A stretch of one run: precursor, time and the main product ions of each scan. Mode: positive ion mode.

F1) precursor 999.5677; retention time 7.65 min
strong (>30%): 474.2748 475.2780 476.2725 548.2740
medium (5-30%): 477.2745 480.2848 549.2771 550.2733 551.2781

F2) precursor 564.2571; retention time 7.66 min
strong (>30%): 564.2490
medium (5-30%): 96.0889 156.1392 179.0454 204.1240 207.1803 235.1375 240.7794 257.1227 294.2385 362.1325 410.1954 527.4391 527.6219 541.0347 543.6948 561.3680 562.1362

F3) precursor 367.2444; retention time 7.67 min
strong (>30%): 367.2396
medium (5-30%): 117.0476 141.9698 150.9294 165.0758 169.0314 181.9595 184.9864 199.0807 235.1345 267.1653 285.1382 301.1537 341.1561 343.1769 345.2259 365.1388 365.2620

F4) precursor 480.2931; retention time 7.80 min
strong (>30%): 480.2874
medium (5-30%): 448.2588
weak (<5%): 412.2825 420.2272 421.2314 422.2256 449.2611 450.2566 451.2582

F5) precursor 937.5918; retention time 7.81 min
strong (>30%): 480.2854 482.2822
medium (5-30%): 448.2571 481.2871 483.2841

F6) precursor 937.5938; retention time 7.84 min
strong (>30%): 480.2865 482.2849
medium (5-30%): 448.2589 450.2589 477.2766 481.2860 483.2858
weak (<5%): 474.2757 475.2845 476.2707

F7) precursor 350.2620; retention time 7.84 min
strong (>30%): 249.1468 335.2939
medium (5-30%): 112.0282 149.0917 195.1637 219.1902 250.1503 251.1603 267.1605 269.1753 277.1755 285.1680 303.1143 309.1725 313.2727 333.2383 340.7445 348.1751

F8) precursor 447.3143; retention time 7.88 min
strong (>30%): 447.3098
medium (5-30%): 351.2464
weak (<5%): 168.0549 170.0653 174.1324 264.9349 267.1583 285.0744 308.8928 331.2249 335.1222 353.2770 363.0722 381.2967 400.2494 413.2079 445.3148 445.7660

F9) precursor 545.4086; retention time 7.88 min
strong (>30%): 106.9851 153.1253 156.0348 217.0742 247.0947 273.8906 342.1529 348.8662 361.2280 460.3041 476.1015 478.1487 480.2871 480.4141 480.9812 494.2734 503.3441 545.4060

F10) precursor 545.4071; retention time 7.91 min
strong (>30%): 166.0027 217.1681 480.2972 511.8445 545.4000
medium (5-30%): 132.0832 135.0823 273.1634 293.2019 298.1496 305.1864 331.2213 392.8829 486.3662 494.2697 510.2254 515.3033 543.3517

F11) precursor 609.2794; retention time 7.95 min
strong (>30%): 609.2705
medium (5-30%): 477.2246 532.2426 550.2545 560.2350 591.2604
weak (<5%): 333.2477 477.2541 485.2292 489.2390 505.2508 515.2488 521.2495 578.2425 592.2729 606.3612 606.4176 607.3390

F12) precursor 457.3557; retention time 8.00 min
strong (>30%): 457.3500
medium (5-30%): 83.1171 109.1030 118.0658 124.1200 130.0713 223.1674 289.1775 292.0746 333.7498 344.2057 371.2888 402.6570 408.3024 438.1915 440.7780 447.7151 454.8167

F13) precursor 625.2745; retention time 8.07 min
strong (>30%): 231.9266 343.1876 361.2020 451.2151 452.2160 465.2393 466.2350 467.2366 492.2763 495.2672 521.2505 522.2577 537.2422 538.2607 539.2599 542.9672 565.2428 566.2332

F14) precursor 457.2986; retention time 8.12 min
strong (>30%): 457.2920
medium (5-30%): 165.0296 188.0708 226.1141 251.1964 259.1237 277.1039 301.2220 317.1912 318.7377 329.8533 344.7598 389.2070 430.0363 438.1458 455.2762 455.3154 455.3500

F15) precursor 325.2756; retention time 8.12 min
strong (>30%): 325.2725
medium (5-30%): 47.9051 165.0833 186.1165 243.2318 271.2113 279.2247 280.2126 280.7176 281.1792 289.1844 289.2170 289.7329 290.2309 299.1888 305.3041 307.2717 317.1989

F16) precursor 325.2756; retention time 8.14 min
strong (>30%): 121.1058 141.1031 142.9148 147.1227 241.1189 243.2445 262.1997 262.2470 272.2199 280.2132 281.1789 281.2100 282.2388 289.2216 291.2217 317.1552 317.1971 323.1475

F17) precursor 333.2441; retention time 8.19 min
strong (>30%): 128.1064 135.0448 145.1235 147.1152 163.0719 165.9560 170.0804 179.1728 194.1332 213.0813 214.0672 252.0894 253.8745 258.0258 287.1436 289.2042 292.2613 293.2793

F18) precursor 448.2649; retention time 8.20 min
strong (>30%): 81.9942 150.9118 214.1313 249.1327 255.0744 264.9277 278.2209 281.1562 312.2690 318.2116 339.2833 381.3011 386.3419 386.8349 409.2155 409.2961 445.8133 446.2423

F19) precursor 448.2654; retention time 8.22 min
strong (>30%): 158.9636 165.0880 179.1007 207.1795 208.9102 279.1243 282.8770 308.8987 310.6954 330.8182 335.2704 341.0738 364.0916 367.2652 378.2412 401.1589 409.2595 446.2399

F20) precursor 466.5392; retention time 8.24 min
strong (>30%): 466.5341
medium (5-30%): 128.9504 242.2729 243.2216 329.8461 330.9095 331.2716 347.2101 348.2789 355.1905 361.1180 365.6624 381.1852 397.2013 424.2992 443.1627 445.2182 464.2585

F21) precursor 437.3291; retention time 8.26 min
strong (>30%): 435.3068 437.3232
medium (5-30%): 299.1951 371.1631 375.2937 378.3074 403.2728 435.2495
weak (<5%): 155.1165 179.0668 197.1146 222.0900 290.1839 351.1857 353.1462 411.4862 434.3248 435.1277

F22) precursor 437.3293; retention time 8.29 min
strong (>30%): 437.3230
medium (5-30%): 377.2996 435.3066
weak (<5%): 68.8997 151.1102 175.1130 179.1118 179.1518 184.0483 265.1485 332.0798 347.6738 358.1745 364.0926 403.2254 419.1828 434.2860 434.3282

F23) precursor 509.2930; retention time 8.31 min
strong (>30%): 509.2864
medium (5-30%): 196.0652 439.1625 473.3735 507.3737
weak (<5%): 147.0937 152.0681 156.9880 171.0603 172.1134 214.0762 251.1585 305.2240 333.2446 467.7016 468.1794 474.8165 483.2699

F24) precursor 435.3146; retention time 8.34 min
strong (>30%): 135.0522 175.0685 179.1089 207.1013 210.9987 211.1230 242.2020 254.0434 336.2342 340.0399 357.1476 363.1824 375.2843 389.3215 390.1701 431.7972 432.3180 433.2370

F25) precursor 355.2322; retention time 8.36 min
strong (>30%): 355.2278
medium (5-30%): 288.9230 314.2041 335.2954 353.2462
weak (<5%): 95.1202 121.1018 151.1449 187.1502 220.9353 235.1625 245.0444 265.2175 313.2091 325.7401 329.7315 331.3037 350.2733

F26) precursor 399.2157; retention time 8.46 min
strong (>30%): 399.2120
weak (<5%): 131.1634 136.0765 137.0822 189.7974 235.1289 245.0319 296.1949 333.2386 357.1458 358.0702 358.9782 364.3524 366.2688 369.2224 380.3447 381.3554 382.3451

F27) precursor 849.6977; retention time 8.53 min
strong (>30%): 436.3388
medium (5-30%): 270.2420 271.2442 437.3414 438.3478
weak (<5%): 259.7812 493.1239 849.6895

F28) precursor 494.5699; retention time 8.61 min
strong (>30%): 494.5654
medium (5-30%): 138.0964 158.9568 170.0914 174.1378 177.1151 254.1451 288.9258 293.2396 356.9110 384.1913 421.1457 466.2333 476.4494 485.8348 492.2863 492.3867 492.5559

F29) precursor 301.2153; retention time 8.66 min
strong (>30%): 301.2108
medium (5-30%): 257.2467 258.2500 276.2615
weak (<5%): 46.0153 97.1021 104.0763 188.1707 239.2398 240.2397 241.2412 259.2547 275.2582 277.2662

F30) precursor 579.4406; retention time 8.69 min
strong (>30%): 301.2114 579.4328
medium (5-30%): 302.2152 334.0935 576.3511 577.3524

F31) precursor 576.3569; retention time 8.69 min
strong (>30%): 301.2104 576.3494
medium (5-30%): 174.0197 212.0610 248.0475 251.0615 266.0685 302.2148 303.1945 317.1810 318.1896 334.0895 335.0937 507.3470 558.3277 559.3834
weak (<5%): 336.1036 532.3411

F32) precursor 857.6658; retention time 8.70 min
strong (>30%): 301.2109
medium (5-30%): 195.0945 302.2151 579.4286 857.6563
weak (<5%): 188.8581 258.1100 291.9462 295.2023 315.1887 359.0872 435.3172 566.3087 601.3763 643.3383 750.3133 854.5745

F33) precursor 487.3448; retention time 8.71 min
strong (>30%): 279.1917 487.3388
medium (5-30%): 130.1625 208.1729 227.9558 239.1406 244.8263 255.8771 280.1990 281.2076 305.1869 305.2738 329.2175 420.3419 432.8070 450.3014 471.7314 485.3191

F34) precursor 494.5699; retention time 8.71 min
strong (>30%): 494.5651
medium (5-30%): 164.0448 164.0652 169.0473 175.1504 242.2798 248.1254 283.1798 332.3492 411.2972 414.1230 455.3574 461.3558 469.3659 474.3368 482.5545 491.3339 492.3738

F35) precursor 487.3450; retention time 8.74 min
strong (>30%): 279.1935 487.3405
medium (5-30%): 280.1965
weak (<5%): 485.1088 485.3240

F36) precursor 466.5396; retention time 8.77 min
strong (>30%): 123.9652 125.0999 158.1124 191.1511 224.1946 231.1484 242.2827 265.2300 318.3300 342.1679 407.0904 413.3495 424.1483 436.6651 449.3387 463.2778 464.2750 464.3350

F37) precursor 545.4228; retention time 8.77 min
strong (>30%): 545.4156
medium (5-30%): 107.9651 156.1120 156.8887 185.1138 244.1509 263.1567 273.1305 274.1181 280.2037 287.0874 292.2419 347.2479 368.3010 481.2785 486.3909 542.2823 543.3724

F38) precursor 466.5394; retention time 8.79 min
strong (>30%): 466.5342
medium (5-30%): 64.0624 157.0747 171.0713 210.0807 218.1871 241.2896 251.1151 265.1783 289.2630 302.2079 309.0926 321.1911 336.2602 405.1938 463.2997 464.3083 464.3509

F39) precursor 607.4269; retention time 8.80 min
strong (>30%): 605.4064 607.4179
medium (5-30%): 111.1141 134.0552 183.0082 193.1206 226.9521 232.0843 270.1757 294.0513 323.1877 342.1514 376.0983 393.2384 565.4003 566.3910 587.4623 603.4177

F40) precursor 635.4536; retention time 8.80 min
strong (>30%): 313.2040 331.2155 635.4481
medium (5-30%): 90.9325 137.0461 177.1682 191.1842 295.1912 314.2087 332.2261 381.6681 421.2588 440.2321 502.2048 533.3013 551.4393 632.2934 632.4261

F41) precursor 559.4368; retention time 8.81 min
strong (>30%): 301.2123
medium (5-30%): 302.2136 303.2195 399.7485 557.3484 559.4318
weak (<5%): 207.1806 216.9279 280.9706 524.3258 526.6404

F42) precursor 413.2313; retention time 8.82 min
strong (>30%): 413.2270
medium (5-30%): 301.2104
weak (<5%): 151.0666 186.1008 214.1784 258.9836 270.2432 271.2563 288.2566 296.1640 302.2149 320.1649 335.2285 361.1720 373.2411 382.2439 383.2366 411.2984

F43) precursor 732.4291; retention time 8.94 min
strong (>30%): 732.4224
medium (5-30%): 729.3817 729.4429 730.4376
weak (<5%): 107.0903 137.0951 160.1181 232.1329 242.0878 244.1387 308.0756 378.2774 500.2248 559.3462 594.7632 670.2616 729.4044 729.5298

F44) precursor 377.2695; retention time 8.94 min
strong (>30%): 279.1927
medium (5-30%): 135.1149 224.9852 278.8234 280.1607 280.1949 281.1942 295.1975 301.2141 313.2014 331.2153 333.2531 334.1655 334.2528 337.6850 347.1704 354.1909 375.2567

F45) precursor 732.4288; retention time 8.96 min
strong (>30%): 732.4224
medium (5-30%): 390.3336 460.2224 480.2268 730.4003
weak (<5%): 140.1387 164.0732 186.0551 206.0284 220.1822 249.1143 259.1412 377.2748 424.2390 427.2125 435.2373 462.2163 477.2994

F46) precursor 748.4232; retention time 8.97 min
strong (>30%): 748.4197
medium (5-30%): 424.2473 433.2220 518.2270 576.2559 644.3395 698.3740 700.3635 716.3840 717.3893 718.3880 730.4258 731.4290 733.4054 745.4164 746.3939 746.4166 746.8310

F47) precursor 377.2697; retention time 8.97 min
strong (>30%): 279.1934
medium (5-30%): 186.9764 195.0923 209.1910 215.1473 224.1686 243.9465 261.8937 275.1974 280.1955 295.1987 296.2009 301.2147 313.2108 324.2161 375.2111 375.2882 377.2672

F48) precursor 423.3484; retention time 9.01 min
strong (>30%): 423.3442
medium (5-30%): 151.1058 163.0371 167.1356 185.1303 207.1750 210.1241 224.1294 276.2410 281.1743 295.1972 310.2169 331.2197 363.3195 380.1033 389.3614 420.3462 421.2215

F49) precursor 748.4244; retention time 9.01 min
strong (>30%): 466.5321 574.2549 575.2543 576.2571 748.4150
medium (5-30%): 148.0975 307.9499 401.1943 467.5296 478.2230 544.2227 700.4184 730.4016 731.4149 745.3872 745.4602 746.3713 746.4210

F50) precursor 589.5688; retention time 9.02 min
strong (>30%): 306.2768
medium (5-30%): 221.1217 242.0786 252.1254 279.1924 295.1911 306.1459 307.2818 316.2249 321.2086 419.9627 457.3358 498.2907 548.4623 551.4379 586.3780
weak (<5%): 221.0684 261.1548

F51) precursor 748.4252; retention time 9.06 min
strong (>30%): 748.4164
medium (5-30%): 148.0728 260.1975 398.2693 470.2875 574.2561
weak (<5%): 261.2060 302.0969 396.2525 442.2809 450.2191 502.2310 504.2240 562.2466 575.2559 716.3860 718.3848 746.4025

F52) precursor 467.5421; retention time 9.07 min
strong (>30%): 467.5382
medium (5-30%): 176.9962 185.0925 197.0788 215.2579 242.2857 264.0618 265.2823 299.2336 310.6608 353.2892 370.2442 443.2062 465.2893 465.3256 465.3746 465.4513 465.9881

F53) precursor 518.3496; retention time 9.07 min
strong (>30%): 276.0844 518.3463
medium (5-30%): 171.0194 203.0626 208.0634 213.1813 223.0850 253.0648 319.1476 374.2024 405.3246 429.1348 451.1973 475.3084 500.3385 502.0114 516.3250 516.4053

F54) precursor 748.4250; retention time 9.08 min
strong (>30%): 748.4164
medium (5-30%): 574.2551 575.2581 576.2521 730.4009
weak (<5%): 148.0720 260.1989 261.1998 398.2649 440.2775 470.2865 471.2955 502.2327 503.2391 562.2603 698.3844 716.3866 718.3911

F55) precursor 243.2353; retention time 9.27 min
strong (>30%): 243.2321
medium (5-30%): 103.0739 117.0931 125.0978 141.0988 176.1288 191.1733 205.0494
weak (<5%): 111.1121 115.9653 173.1599 183.9948 204.1045 224.1293

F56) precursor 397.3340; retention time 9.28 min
strong (>30%): 397.3283
medium (5-30%): 110.0950 151.1131 158.9619 160.9703 213.1433 220.0842 257.1391 267.2726 283.1161 288.1304 299.1198 316.6708 327.2196 329.2365 357.1405 380.3398 383.3339

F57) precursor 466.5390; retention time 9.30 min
strong (>30%): 466.5342
medium (5-30%): 464.3370
weak (<5%): 133.0043 183.1508 228.9632 242.2871 265.9553 270.3130 315.1780 315.3122 316.2352 328.2307 329.2363 332.0188 402.9016 448.7272 456.8443 463.2675

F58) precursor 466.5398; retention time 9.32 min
strong (>30%): 466.5351
medium (5-30%): 464.3321
weak (<5%): 99.0888 184.0595 204.1470 226.9593 231.1575 234.1776 239.1675 242.2807 243.0918 244.3002 318.1242 329.1642 346.2772 362.9286 431.2308 433.3218

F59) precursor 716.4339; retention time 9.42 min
strong (>30%): 716.4233
medium (5-30%): 175.0397 185.0300 277.1841 352.8968 432.2198 433.2428 446.9040 451.2094 460.2124 461.2187 522.2973 614.4267 625.7941 646.4056 649.4041 658.8909 714.8385

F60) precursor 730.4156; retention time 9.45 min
strong (>30%): 730.4053
medium (5-30%): 183.0212 266.0537 294.0903 385.2293 425.2278 438.2197 518.2770 519.2770 536.2782 648.3698 677.3918 678.3931 694.4037 695.4074 696.4017 697.4024 727.4552

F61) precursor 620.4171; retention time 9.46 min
strong (>30%): 133.9768 189.1342 226.9610 228.0607 260.1664 291.1747 295.1713 358.0282 410.1514 443.2640 535.2603 545.2379 548.3497 549.3380 560.2400 573.2531 617.4250 618.4327

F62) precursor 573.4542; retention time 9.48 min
strong (>30%): 136.0599 168.0394 200.1659 224.9220 226.0694 226.9439 273.2487 289.2117 368.2662 373.1588 374.7096 423.2713 463.2802 494.5652 507.3386 508.3476 570.3866 571.3681

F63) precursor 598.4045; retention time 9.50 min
strong (>30%): 598.3967
medium (5-30%): 215.0381 219.0397 270.2437 273.0511 289.1810 362.9163 391.8141 398.2251 401.1690 464.3626 561.4453 563.3707 567.3788 576.4534 587.9045 588.4257 595.9183

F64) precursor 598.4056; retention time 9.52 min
strong (>30%): 242.2182 338.1227 417.8797 464.3646 556.4018
medium (5-30%): 140.0366 174.0612 212.1733 235.1310 268.2941 315.1912 465.3548 473.7848 519.8020 523.3083 555.1211 595.8630 595.9166

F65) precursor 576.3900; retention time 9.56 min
strong (>30%): 576.3822
medium (5-30%): 105.0732 157.1003 166.0357 177.1147 226.9456 356.9063 377.2094 379.1908 380.2959 437.1799 464.3639 539.1379 542.8174 562.2046 573.3974 573.4468 573.9068

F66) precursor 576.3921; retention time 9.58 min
strong (>30%): 576.3864
medium (5-30%): 158.9645 200.0623 202.1053 226.9483 280.2008 371.2020 394.2378 397.4288 492.5551 493.3415 508.1471 524.5698 566.8828 573.4476 573.9037 574.4088 574.4437

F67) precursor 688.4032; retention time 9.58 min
strong (>30%): 688.3979
medium (5-30%): 95.0833 166.0030 225.1614 226.9505 249.1452 352.8105 365.1387 454.3221 460.2217 511.7195 591.4147 623.3481 649.3948 672.8430 685.4457 686.3640 686.4511

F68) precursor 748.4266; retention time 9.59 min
strong (>30%): 748.4173
medium (5-30%): 226.9491 247.0518 319.2475 378.0969 458.2502 459.1878 506.2162 574.2577 575.2534 576.2452 577.2591 698.3938 699.3915 700.3631 700.4355 730.4010 731.4095

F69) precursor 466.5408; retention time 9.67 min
strong (>30%): 464.3675
medium (5-30%): 206.8105 207.1713 211.1051 214.1810 244.2124 245.7915 270.2402 272.3346 298.2685 349.2299 382.8418 391.3649 397.2287 424.3123 439.2125 464.3178 464.4293

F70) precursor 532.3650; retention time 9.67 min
strong (>30%): 532.3580
medium (5-30%): 109.0302 158.9616 172.8660 226.9556 279.1890 337.8373 361.7986 402.2895 464.3735 486.2140 495.8354 500.3074 503.4101 521.3691 521.8592 529.3618 529.3964

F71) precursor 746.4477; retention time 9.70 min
strong (>30%): 216.7577 288.0866 305.2072 460.2325 478.2359 488.2175 489.2226 490.2164 502.2302 504.2154 532.2423 533.2448 534.2529 535.2341 574.2500 575.2676 604.3194 744.5180

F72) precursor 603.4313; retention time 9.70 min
strong (>30%): 151.0737 167.1147 175.0343 209.1211 245.1156 245.2059 290.1602 358.1185 359.2531 457.3163 463.3190 465.2209 472.3532 478.3534 490.3440 527.4073 568.5269 587.4600

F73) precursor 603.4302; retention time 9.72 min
strong (>30%): 603.4229
medium (5-30%): 195.1003 206.1823 226.9625 252.8685 286.2859 290.0557 332.0772 345.2896 347.2254 378.1389 421.3136 533.4166 576.8712 600.3679 601.3652 601.4085 601.4574

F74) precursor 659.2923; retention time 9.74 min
strong (>30%): 659.2859
medium (5-30%): 527.2077 528.2076 627.2596 628.2642 629.2625 657.3689
weak (<5%): 173.1312 357.1747 372.6834 376.1990 456.8349 509.1998 510.3541 520.3063 596.2437 649.4152 657.4605

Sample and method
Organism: Cyanobacteria
MS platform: maXis
Preparation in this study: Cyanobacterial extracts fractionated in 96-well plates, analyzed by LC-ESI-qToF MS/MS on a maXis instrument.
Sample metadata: method: LC-ESI-qToF MS/MS, maXis
Study: Cyanobacteria
MassIVE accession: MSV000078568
